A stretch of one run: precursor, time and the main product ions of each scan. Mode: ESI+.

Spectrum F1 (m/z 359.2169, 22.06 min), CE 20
ProductMz | Height
75.9354 | 11.0
97.1009 | 100.0
129.8941 | 31.7
168.9254 | 50.0
209.9384 | 43.9
226.9622 | 65.9
229.9077 | 35.4
229.9506 | 65.9
240.8865 | 31.7
251.9094 | 43.9
296.9334 | 35.4
334.9981 | 69.5
359.2181 | 61.0

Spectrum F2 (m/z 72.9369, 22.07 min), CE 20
ProductMz | Height
54.5017 | 3.3
55.9341 | 100.0
72.9353 | 20.3

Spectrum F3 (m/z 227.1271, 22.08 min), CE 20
ProductMz | Height
43.0540 | 43.4
45.0352 | 31.1
53.0386 | 100.0
121.0630 | 45.3
132.9024 | 52.8

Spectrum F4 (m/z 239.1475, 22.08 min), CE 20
ProductMz | Height
45.0341 | 100.0
55.9336 | 21.1
56.9426 | 10.7
145.9645 | 8.6
160.9886 | 9.3
165.9882 | 11.4
195.1238 | 10.0

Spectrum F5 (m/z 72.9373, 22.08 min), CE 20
ProductMz | Height
55.9338 | 100.0
56.7132 | 5.6
72.9368 | 51.1

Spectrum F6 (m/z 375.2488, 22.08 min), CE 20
ProductMz | Height
190.8703 | 6.9
208.2563 | 2.5
224.9305 | 9.7
236.8750 | 4.4
246.8616 | 16.6
260.8687 | 11.6
290.0883 | 3.0
299.9904 | 2.5
332.8925 | 10.2
375.2486 | 100.0

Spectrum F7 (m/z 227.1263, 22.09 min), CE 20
ProductMz | Height
40.7104 | 20.5
103.8365 | 79.5
136.5536 | 88.6
150.2013 | 20.5
151.9112 | 100.0

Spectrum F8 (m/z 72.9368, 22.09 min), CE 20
ProductMz | Height
55.9337 | 100.0
60.0112 | 9.3
72.9367 | 33.0

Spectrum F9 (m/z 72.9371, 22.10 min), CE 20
ProductMz | Height
55.9341 | 100.0
56.9358 | 21.6
72.9374 | 34.3

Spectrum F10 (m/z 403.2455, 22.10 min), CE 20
ProductMz | Height
61.0384 | 100.0
160.8599 | 32.8
253.0827 | 54.1
271.0023 | 27.9
299.3647 | 14.8
319.1467 | 14.8
364.8121 | 54.1
403.2460 | 50.8

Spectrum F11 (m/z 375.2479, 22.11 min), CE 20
ProductMz | Height
159.0417 | 6.1
222.0127 | 1.8
234.9691 | 1.8
267.8756 | 7.1
290.9079 | 6.9
316.9098 | 7.7
337.3467 | 1.8
366.7419 | 1.8
375.2488 | 100.0

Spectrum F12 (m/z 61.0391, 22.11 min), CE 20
ProductMz | Height
40.1757 | 15.3
43.9846 | 100.0
48.9973 | 15.3

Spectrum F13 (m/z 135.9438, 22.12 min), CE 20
ProductMz | Height
55.9344 | 100.0
105.1974 | 25.0
119.8583 | 25.0

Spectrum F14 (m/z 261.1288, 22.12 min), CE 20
ProductMz | Height
55.9335 | 55.6
56.9416 | 100.0
186.9503 | 73.3
261.1303 | 80.0

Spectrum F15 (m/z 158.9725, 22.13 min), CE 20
ProductMz | Height
56.9421 | 100.0
70.9575 | 33.1
99.8474 | 6.2

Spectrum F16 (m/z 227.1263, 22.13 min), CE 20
ProductMz | Height
45.0343 | 100.0
46.7110 | 12.5
68.3474 | 12.5
122.9683 | 48.6
163.8106 | 12.5

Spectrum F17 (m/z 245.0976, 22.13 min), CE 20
ProductMz | Height
59.0315 | 8.8
91.3182 | 8.8
130.9778 | 39.2
149.9267 | 100.0

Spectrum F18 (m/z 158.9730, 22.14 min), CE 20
ProductMz | Height
55.9325 | 38.7
56.9422 | 100.0
57.9436 | 50.8
59.0547 | 70.9
70.9565 | 35.5

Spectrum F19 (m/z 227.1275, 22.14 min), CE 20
ProductMz | Height
45.0334 | 100.0
48.9819 | 7.9
51.0288 | 28.1
177.0028 | 16.7
196.9352 | 54.4

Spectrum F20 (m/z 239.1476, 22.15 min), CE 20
ProductMz | Height
45.0337 | 100.0
55.9344 | 18.5
56.9418 | 27.0
57.8110 | 3.6
105.7656 | 3.6
111.1272 | 3.6
116.9623 | 13.3
117.5568 | 3.6
120.9553 | 9.3
135.9441 | 19.8
147.9775 | 20.2
165.2945 | 3.6
169.1008 | 19.8
173.7247 | 3.6

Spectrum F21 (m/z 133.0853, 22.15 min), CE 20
ProductMz | Height
50.0881 | 100.0
71.4669 | 100.0
76.7869 | 100.0
130.7068 | 100.0

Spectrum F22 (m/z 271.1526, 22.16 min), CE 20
ProductMz | Height
43.0587 | 84.8
71.1935 | 19.6
103.0387 | 76.1
119.4595 | 19.6
153.9202 | 100.0
160.9071 | 82.6
168.9254 | 82.6
254.2455 | 78.3

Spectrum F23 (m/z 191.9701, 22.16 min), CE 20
ProductMz | Height
101.9377 | 100.0

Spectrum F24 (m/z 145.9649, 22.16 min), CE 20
ProductMz | Height
43.0176 | 100.0
47.6665 | 21.7
54.9460 | 69.6
55.9347 | 76.1

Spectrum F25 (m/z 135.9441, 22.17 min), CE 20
ProductMz | Height
43.7828 | 23.1
55.9323 | 100.0
71.9287 | 61.5
85.7147 | 23.1

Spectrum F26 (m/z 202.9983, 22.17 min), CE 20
ProductMz | Height
53.9373 | 90.0
56.9420 | 100.0
78.5571 | 30.0
101.1078 | 30.0
114.4018 | 30.0
190.0856 | 30.0

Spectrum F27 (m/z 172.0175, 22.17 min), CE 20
ProductMz | Height
70.9586 | 91.8
85.0652 | 100.0
126.2142 | 18.4

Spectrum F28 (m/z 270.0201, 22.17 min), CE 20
ProductMz | Height
45.0336 | 65.3
55.0214 | 97.9
55.9338 | 27.5
57.0689 | 100.0
93.0716 | 36.7
131.0007 | 21.4
132.9031 | 20.4
148.9364 | 16.3
150.9361 | 30.6
167.9175 | 36.7
177.0074 | 32.6
183.9092 | 40.8
201.9695 | 22.4
208.9601 | 44.9

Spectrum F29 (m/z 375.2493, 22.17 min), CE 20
ProductMz | Height
71.0863 | 12.4
119.0835 | 15.2
120.1338 | 2.8
137.1343 | 10.8
170.8651 | 12.4
235.1233 | 2.8
245.0191 | 10.8
263.9077 | 8.1
270.8072 | 3.7
350.1976 | 2.8
375.2471 | 100.0

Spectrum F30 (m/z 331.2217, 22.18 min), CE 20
ProductMz | Height
43.0539 | 49.5
55.9393 | 60.0
57.0704 | 100.0
145.9675 | 65.3
160.9089 | 47.4
163.9821 | 36.8
178.9258 | 47.4
182.9018 | 56.8
183.9112 | 29.5
183.9596 | 34.7
187.9399 | 30.5
209.9620 | 67.4
210.9437 | 38.9
313.2748 | 41.1

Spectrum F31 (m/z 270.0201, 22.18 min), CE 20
ProductMz | Height
44.0580 | 96.8
60.9426 | 14.3
73.0276 | 95.2
121.0625 | 100.0
132.9025 | 46.0
141.8772 | 30.2
151.9375 | 71.4
160.9067 | 65.1
206.9210 | 41.3
209.0763 | 54.0
217.0114 | 73.0
254.2504 | 50.8

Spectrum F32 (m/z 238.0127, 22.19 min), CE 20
ProductMz | Height
43.0622 | 19.2
45.0331 | 100.0
45.0417 | 16.9
55.9336 | 16.1
57.0321 | 18.5
72.9356 | 9.6
129.9701 | 6.5
135.0224 | 11.2
164.9819 | 11.5
177.9935 | 10.0

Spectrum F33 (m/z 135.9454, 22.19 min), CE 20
ProductMz | Height
60.9866 | 100.0
61.4056 | 26.3
74.9296 | 77.2
133.3979 | 15.8

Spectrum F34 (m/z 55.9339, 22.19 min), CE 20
ProductMz | Height
55.9339 | 100.0

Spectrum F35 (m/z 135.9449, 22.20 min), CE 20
ProductMz | Height
41.0408 | 100.0
76.6520 | 20.0
90.9472 | 66.7
104.3576 | 20.0

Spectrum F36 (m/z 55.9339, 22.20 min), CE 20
ProductMz | Height
53.9401 | 12.9
55.9338 | 100.0

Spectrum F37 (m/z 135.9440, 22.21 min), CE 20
ProductMz | Height
55.9361 | 100.0

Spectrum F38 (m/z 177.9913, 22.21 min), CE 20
ProductMz | Height
53.0027 | 100.0
78.6226 | 16.1
79.1825 | 16.1
139.8494 | 16.1

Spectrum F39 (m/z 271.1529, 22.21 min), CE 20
ProductMz | Height
45.0328 | 12.4
55.9344 | 44.3
123.9470 | 38.1
130.9766 | 22.7
150.9357 | 28.9
170.9476 | 29.9
209.0575 | 34.0
254.2460 | 100.0
267.1480 | 9.3

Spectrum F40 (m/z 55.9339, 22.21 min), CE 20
ProductMz | Height
41.9481 | 7.3
55.9343 | 100.0

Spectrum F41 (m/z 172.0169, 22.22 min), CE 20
ProductMz | Height
42.6022 | 81.8
59.0279 | 100.0
134.0886 | 81.8

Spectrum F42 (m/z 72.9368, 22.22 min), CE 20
ProductMz | Height
55.9343 | 100.0
55.9424 | 15.8
64.9601 | 7.9
72.9363 | 31.6

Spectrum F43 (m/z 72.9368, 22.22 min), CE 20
ProductMz | Height
55.9346 | 100.0
72.9363 | 10.8

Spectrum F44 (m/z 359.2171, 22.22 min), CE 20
ProductMz | Height
61.0394 | 100.0
122.0604 | 72.9
162.2053 | 18.8
172.8582 | 83.3
173.9150 | 54.2
176.8880 | 91.7
219.8755 | 87.5
227.9509 | 64.6
234.9229 | 97.9
260.1859 | 18.8
299.8596 | 62.5
317.7023 | 18.8

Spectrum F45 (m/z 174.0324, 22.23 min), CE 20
ProductMz | Height
55.9336 | 35.0
72.6678 | 22.5
72.9854 | 100.0
79.1895 | 22.5

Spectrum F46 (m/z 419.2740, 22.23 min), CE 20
ProductMz | Height
41.0388 | 28.7
229.8892 | 4.6
326.3866 | 4.6
338.3463 | 4.6
360.2488 | 12.3
360.8923 | 14.4
373.9125 | 21.0
419.2747 | 100.0

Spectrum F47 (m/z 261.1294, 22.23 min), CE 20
ProductMz | Height
43.0185 | 92.6
56.9685 | 24.1
68.9321 | 16.7
118.9417 | 62.9
141.0681 | 75.9
144.9911 | 68.5
197.0105 | 100.0
202.0102 | 81.5
261.1275 | 62.9

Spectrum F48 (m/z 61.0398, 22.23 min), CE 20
ProductMz | Height
41.7448 | 100.0

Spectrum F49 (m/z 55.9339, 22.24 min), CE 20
ProductMz | Height
54.1264 | 4.1
55.9339 | 100.0

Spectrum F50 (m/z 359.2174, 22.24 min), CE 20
ProductMz | Height
51.9400 | 45.2
57.0701 | 100.0
144.8713 | 12.3
172.8595 | 43.8
240.0196 | 49.3
246.9065 | 24.7
263.9261 | 12.3
270.7773 | 12.3
353.9561 | 17.8
359.2174 | 98.6

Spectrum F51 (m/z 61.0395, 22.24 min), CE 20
ProductMz | Height
61.0076 | 100.0

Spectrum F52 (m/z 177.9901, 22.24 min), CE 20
ProductMz | Height
55.9344 | 100.0

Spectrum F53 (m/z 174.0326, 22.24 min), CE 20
ProductMz | Height
55.9342 | 100.0
57.0698 | 56.4
63.0029 | 46.1

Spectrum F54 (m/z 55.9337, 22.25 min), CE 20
ProductMz | Height
55.9342 | 100.0

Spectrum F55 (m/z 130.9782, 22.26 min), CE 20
ProductMz | Height
55.9359 | 80.9
56.9643 | 100.0

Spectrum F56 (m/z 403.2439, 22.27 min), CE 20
ProductMz | Height
43.0529 | 72.4
57.0336 | 67.2
114.9559 | 91.4
114.9957 | 87.9
126.9711 | 15.5
178.9210 | 75.9
255.2307 | 100.0
278.8354 | 41.4

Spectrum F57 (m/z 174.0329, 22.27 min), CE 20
ProductMz | Height
43.0175 | 100.0
107.9639 | 12.7
150.8801 | 12.7

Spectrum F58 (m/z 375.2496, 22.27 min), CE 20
ProductMz | Height
43.0545 | 17.5
57.0714 | 20.5
142.9086 | 17.5
170.8689 | 12.0
212.9527 | 15.0
293.0439 | 15.4
303.9015 | 9.0
323.1915 | 3.8
326.9718 | 3.8
375.2469 | 100.0

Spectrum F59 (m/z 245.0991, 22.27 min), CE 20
ProductMz | Height
41.0378 | 94.6
43.0169 | 100.0
57.0691 | 80.4
72.7214 | 16.1
82.3920 | 16.1
86.6602 | 16.1
86.9526 | 71.4
104.4090 | 16.1
182.9721 | 16.1
185.9044 | 51.8
245.0953 | 67.9

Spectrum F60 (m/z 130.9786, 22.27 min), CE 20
ProductMz | Height
56.9655 | 84.4
72.9383 | 100.0

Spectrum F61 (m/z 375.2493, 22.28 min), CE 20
ProductMz | Height
71.0836 | 31.6
75.9052 | 3.1
172.8577 | 13.2
222.1088 | 3.1
248.9823 | 21.5
312.2982 | 14.9
373.3086 | 3.1
375.2488 | 100.0

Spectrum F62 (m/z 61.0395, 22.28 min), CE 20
ProductMz | Height
43.0548 | 100.0
53.0472 | 12.7

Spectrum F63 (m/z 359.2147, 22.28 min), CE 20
ProductMz | Height
55.9335 | 86.8
61.0396 | 62.3
145.9597 | 69.8
149.1304 | 24.5
209.9376 | 100.0
261.0182 | 17.0
284.8121 | 17.0

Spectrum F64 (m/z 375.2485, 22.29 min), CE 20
ProductMz | Height
61.0393 | 17.2
70.9585 | 9.7
71.0860 | 8.1
132.9009 | 2.4
137.1301 | 12.1
143.8593 | 6.7
146.1872 | 2.4
160.0685 | 2.4
170.8675 | 8.6
225.0206 | 9.7
269.2842 | 9.4
327.8307 | 2.4
334.9746 | 7.3
375.2489 | 100.0

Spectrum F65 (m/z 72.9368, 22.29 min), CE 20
ProductMz | Height
45.0333 | 34.4
55.9349 | 100.0
72.9364 | 30.4

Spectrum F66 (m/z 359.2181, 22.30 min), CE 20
ProductMz | Height
57.0687 | 100.0
89.0602 | 34.0
164.0038 | 17.0
206.9017 | 84.9
239.8683 | 47.2
244.9016 | 41.5
299.9902 | 54.7
317.8766 | 94.3

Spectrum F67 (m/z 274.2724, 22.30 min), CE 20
ProductMz | Height
140.9633 | 48.6
170.9433 | 54.3
182.9488 | 45.7
274.2758 | 100.0

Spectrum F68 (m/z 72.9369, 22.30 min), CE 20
ProductMz | Height
45.0333 | 25.3
50.5106 | 5.4
55.9343 | 100.0

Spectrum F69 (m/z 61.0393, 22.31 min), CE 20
ProductMz | Height
41.6332 | 100.0
46.4524 | 100.0
52.5811 | 100.0

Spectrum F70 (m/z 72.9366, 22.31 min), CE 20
ProductMz | Height
47.7957 | 10.2
55.9353 | 100.0
61.5478 | 10.2
68.0437 | 10.2

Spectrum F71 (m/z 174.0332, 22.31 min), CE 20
ProductMz | Height
44.9911 | 72.2
56.9645 | 100.0

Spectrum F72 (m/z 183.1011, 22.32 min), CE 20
ProductMz | Height
51.3428 | 100.0
105.8529 | 100.0
154.4064 | 100.0
165.4077 | 100.0
178.2618 | 100.0

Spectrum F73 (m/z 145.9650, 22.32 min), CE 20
ProductMz | Height
51.0225 | 98.2
55.9350 | 100.0
89.0540 | 15.8
140.1284 | 15.8

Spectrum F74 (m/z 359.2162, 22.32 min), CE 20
ProductMz | Height
108.8738 | 16.1
150.9343 | 75.0
164.9831 | 89.3
203.9356 | 58.9
245.8612 | 39.3
340.2914 | 76.8
353.2809 | 16.1
359.2162 | 100.0

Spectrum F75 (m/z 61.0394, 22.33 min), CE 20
ProductMz | Height
51.3394 | 100.0

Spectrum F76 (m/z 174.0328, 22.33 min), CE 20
ProductMz | Height
57.0997 | 100.0
130.2310 | 100.0
146.7274 | 100.0

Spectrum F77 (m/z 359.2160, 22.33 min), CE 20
ProductMz | Height
45.0345 | 66.2
155.0282 | 67.7
177.1265 | 56.9
200.8749 | 64.6
207.8387 | 100.0
209.9357 | 43.1
229.9846 | 13.8
270.9716 | 55.4

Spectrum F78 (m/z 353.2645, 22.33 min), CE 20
ProductMz | Height
43.0548 | 100.0
45.0325 | 39.5
46.0644 | 55.6
61.0407 | 46.9
85.0991 | 39.5
115.9549 | 45.7
121.0686 | 18.5
156.9381 | 11.1
213.9517 | 46.9
227.1266 | 53.1
239.1485 | 46.9
239.9195 | 50.6
273.8731 | 14.8
350.9128 | 34.6

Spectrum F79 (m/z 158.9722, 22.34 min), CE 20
ProductMz | Height
55.9336 | 33.5
56.9418 | 100.0
70.9560 | 27.4
72.9371 | 31.7

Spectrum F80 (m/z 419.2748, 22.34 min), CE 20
ProductMz | Height
155.9726 | 36.5
173.9236 | 9.4
291.0045 | 9.4
308.7893 | 22.9
329.9471 | 16.7
335.8898 | 47.9
375.8760 | 9.4
384.0807 | 9.4
385.7983 | 9.4
419.2700 | 100.0

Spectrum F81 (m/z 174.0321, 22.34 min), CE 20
ProductMz | Height
72.9369 | 100.0
130.9782 | 24.3

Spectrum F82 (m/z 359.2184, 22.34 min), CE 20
ProductMz | Height
55.0540 | 60.4
55.9349 | 100.0
189.9231 | 82.8
209.9359 | 15.5
359.2191 | 46.6

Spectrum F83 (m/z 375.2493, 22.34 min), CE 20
ProductMz | Height
125.9407 | 3.2
155.0655 | 23.0
173.9439 | 16.7
218.0912 | 10.3
236.0187 | 17.0
255.2255 | 3.2
375.2481 | 100.0

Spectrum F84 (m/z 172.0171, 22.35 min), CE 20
ProductMz | Height
55.9429 | 100.0
73.9813 | 100.0
151.6185 | 100.0

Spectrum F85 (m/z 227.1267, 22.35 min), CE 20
ProductMz | Height
45.0336 | 100.0
137.2870 | 19.6

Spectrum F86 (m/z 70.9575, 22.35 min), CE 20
ProductMz | Height
55.9442 | 100.0

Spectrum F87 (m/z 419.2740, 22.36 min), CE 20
ProductMz | Height
109.0756 | 17.3
150.0530 | 17.3
210.8999 | 76.9
272.9373 | 38.5
278.8459 | 94.2
290.0401 | 17.3
331.8404 | 48.1
358.9101 | 100.0
359.9178 | 50.0

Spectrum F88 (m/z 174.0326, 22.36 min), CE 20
ProductMz | Height
72.9361 | 100.0
74.9443 | 20.0
120.1993 | 20.0
127.0667 | 20.0

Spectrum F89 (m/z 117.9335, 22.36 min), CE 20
ProductMz | Height
43.0281 | 100.0
77.4549 | 21.9

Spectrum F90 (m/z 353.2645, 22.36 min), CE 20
ProductMz | Height
45.0328 | 100.0
46.0699 | 62.4
56.9347 | 10.6
61.0386 | 48.2
71.0352 | 15.3
128.8605 | 48.2
133.0835 | 41.2
135.9666 | 45.9
189.8926 | 35.3
259.9781 | 75.3
267.9014 | 42.4
268.0681 | 35.3
322.9512 | 50.6
336.9490 | 23.5

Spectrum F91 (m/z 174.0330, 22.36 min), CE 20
ProductMz | Height
48.6810 | 100.0
65.2238 | 100.0
82.4719 | 100.0
105.0395 | 100.0
157.8767 | 100.0

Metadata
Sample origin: Homo sapiens
Mass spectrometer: Bruker TIMS tof MS
Material: urine
Extract: FASP residue (concentrate)
Sample: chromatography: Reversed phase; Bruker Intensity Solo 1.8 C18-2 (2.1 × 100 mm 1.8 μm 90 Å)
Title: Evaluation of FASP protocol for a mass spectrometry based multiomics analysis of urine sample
